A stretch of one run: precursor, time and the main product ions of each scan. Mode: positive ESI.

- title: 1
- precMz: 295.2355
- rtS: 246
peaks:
111.0784 192
125.0960 219
135.1169 189
149.1320 195
161.1343 213
165.1252 198
171.1027 320
259.2045 180
277.2144 999
278.2204 201

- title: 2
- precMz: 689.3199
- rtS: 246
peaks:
105.0689 705
134.0733 842
156.0774 901
185.0931 666
365.1374 666
435.2164 999
438.8596 627
483.8617 588
539.1367 607
685.3470 686

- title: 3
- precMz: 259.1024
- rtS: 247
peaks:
105.0333 634
106.0362 269
109.0653 290
125.0545 269
163.0733 269
164.0781 999
165.0817 440
219.0955 290
237.1258 290
250.1004 258

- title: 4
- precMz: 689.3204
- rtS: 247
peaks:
131.0855 999
219.1391 571
298.9216 591
301.8474 632
349.1967 693
351.2056 591
523.9312 591
578.0232 693
603.3151 632
687.2796 693

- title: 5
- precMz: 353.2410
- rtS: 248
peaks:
91.0535 250
105.0373 215
151.1137 224
153.0681 258
155.1013 224
257.1906 233
272.1666 267
335.2246 293
351.1812 362
351.2128 999

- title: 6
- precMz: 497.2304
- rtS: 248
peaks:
166.0840 22
259.0932 635
260.0970 144
261.1095 999
262.1131 105
461.2057 21
495.2520 32

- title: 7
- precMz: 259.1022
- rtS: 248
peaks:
106.0367 902
149.1257 341
163.0743 877
164.0776 999
166.0583 378
176.0724 341
179.0011 463
182.0455 341
194.2102 390
257.2484 548

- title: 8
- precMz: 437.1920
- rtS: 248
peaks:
109.0674 155
119.0855 167
164.0912 174
235.1305 161
277.1987 155
319.1364 167
377.1583 335
378.1770 161
386.1287 217
435.2677 999

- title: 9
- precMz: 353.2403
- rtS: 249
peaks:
97.0636 295
105.0373 284
117.0703 397
159.0667 306
176.1014 329
193.1227 318
250.1192 306
271.0917 329
347.1924 272
351.2133 999

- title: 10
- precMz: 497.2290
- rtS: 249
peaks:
259.0929 112
260.0976 27
261.1092 999
262.1115 112
275.0840 23
427.2942 24

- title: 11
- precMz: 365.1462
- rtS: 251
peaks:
125.0865 500
128.0774 500
164.0817 500
173.1062 749
223.0909 732
243.1016 767
247.1282 517
275.2016 535
363.1804 999
363.2112 714

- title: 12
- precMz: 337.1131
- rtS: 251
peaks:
100.0721 519
120.0958 557
132.9714 480
150.0620 576
150.9817 807
151.9876 519
224.0263 480
244.0806 999
335.1816 634
335.2143 500

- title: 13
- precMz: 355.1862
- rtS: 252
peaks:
95.0525 110
142.0780 66
145.1006 66
157.0982 66
163.1146 68
175.1095 134
235.1320 999
236.1357 169
245.2064 68
353.2227 77

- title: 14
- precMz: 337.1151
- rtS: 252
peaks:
150.0693 658
163.0765 634
192.1100 658
224.0918 682
235.1286 658
295.1246 853
310.2162 682
311.0500 731
316.8317 731
335.2086 999

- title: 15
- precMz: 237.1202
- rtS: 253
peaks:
97.0661 45
105.0336 467
106.0373 28
115.0760 155
117.0645 30
155.0869 29
163.0748 999
164.0779 68
171.1028 33
175.1149 26

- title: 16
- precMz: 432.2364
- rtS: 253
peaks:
125.0940 253
227.1293 668
235.1335 999
245.1384 923
246.1420 189
295.1552 525
296.1546 148
397.2189 299
415.2318 547
430.2732 164

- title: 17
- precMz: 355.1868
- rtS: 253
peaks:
105.0719 107
119.0890 100
125.0998 103
131.0832 147
175.1122 251
181.1237 103
209.1195 100
235.1320 999
236.1337 225
295.1561 170

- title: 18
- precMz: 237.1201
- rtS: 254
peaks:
105.0337 688
106.0377 75
115.0751 265
116.0762 32
117.0932 39
125.0957 61
163.0751 999
164.0807 62
219.2191 39
227.0601 38

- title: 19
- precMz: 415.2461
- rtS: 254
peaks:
121.1039 370
143.1051 386
171.1013 932
189.1150 571
227.1277 999
228.1285 403
245.1347 378
259.0939 487
261.1087 680
397.2227 646

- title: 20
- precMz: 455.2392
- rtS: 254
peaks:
105.0719 76
163.1146 85
193.0647 59
231.0883 73
239.1252 999
240.1266 155
245.1323 62
261.1094 68
264.1243 50
277.1390 62

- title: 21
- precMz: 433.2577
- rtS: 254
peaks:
125.0946 140
227.1278 999
228.1339 139
245.1382 848
246.1413 163
247.1441 119
397.2196 558
415.2304 765
416.2371 123
433.2620 200

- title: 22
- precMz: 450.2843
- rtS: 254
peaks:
105.0346 116
125.0946 97
135.0396 87
227.1286 510
233.0784 189
245.1377 999
246.1368 105
397.2226 179
415.2324 452
416.2302 231

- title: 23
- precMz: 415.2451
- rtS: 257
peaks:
132.0412 350
133.0645 512
151.1064 362
175.1094 437
189.1128 399
222.0932 362
227.1272 999
235.1303 537
261.1126 424
397.2200 512

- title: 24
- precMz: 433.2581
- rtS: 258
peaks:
171.0994 146
189.1089 135
227.1277 927
228.1302 164
245.1362 580
246.1440 146
397.2196 184
415.2327 999
416.2359 304
433.2558 276

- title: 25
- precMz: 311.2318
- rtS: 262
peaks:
139.1129 197
151.1129 179
155.1070 255
171.1230 143
249.2199 158
275.2012 352
277.2153 219
291.1946 188
293.2103 999
294.2101 443

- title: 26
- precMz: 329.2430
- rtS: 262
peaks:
105.0329 280
139.1086 280
149.0602 443
155.1069 225
157.1231 610
171.1001 225
275.2015 363
293.2096 999
294.2188 328
311.2193 385

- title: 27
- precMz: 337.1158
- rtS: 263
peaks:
105.0342 631
131.0469 684
165.1251 684
179.1863 657
181.9597 631
257.1555 684
274.1418 710
316.1491 684
321.2036 999
335.1781 973

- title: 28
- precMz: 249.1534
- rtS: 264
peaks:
119.0478 521
141.0882 717
151.0331 521
166.0943 543
187.1487 543
215.0878 564
215.1490 521
231.1323 521
233.1469 608
247.1290 999

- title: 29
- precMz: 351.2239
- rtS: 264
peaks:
200.0786 423
207.0974 694
210.0667 440
220.1033 474
285.1004 423
293.1706 576
335.2593 457
348.6798 491
349.1606 593
349.1984 999

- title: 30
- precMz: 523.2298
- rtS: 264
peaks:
93.0605 586
95.0486 630
117.0675 999
184.0767 847
249.1410 760
261.1063 586
271.1900 608
349.1998 695
365.1256 651
521.3354 956

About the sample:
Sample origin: Homo sapiens
MS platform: maXis
Preparation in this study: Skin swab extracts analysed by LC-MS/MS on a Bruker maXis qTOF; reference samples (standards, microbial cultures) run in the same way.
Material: skin swab
Project: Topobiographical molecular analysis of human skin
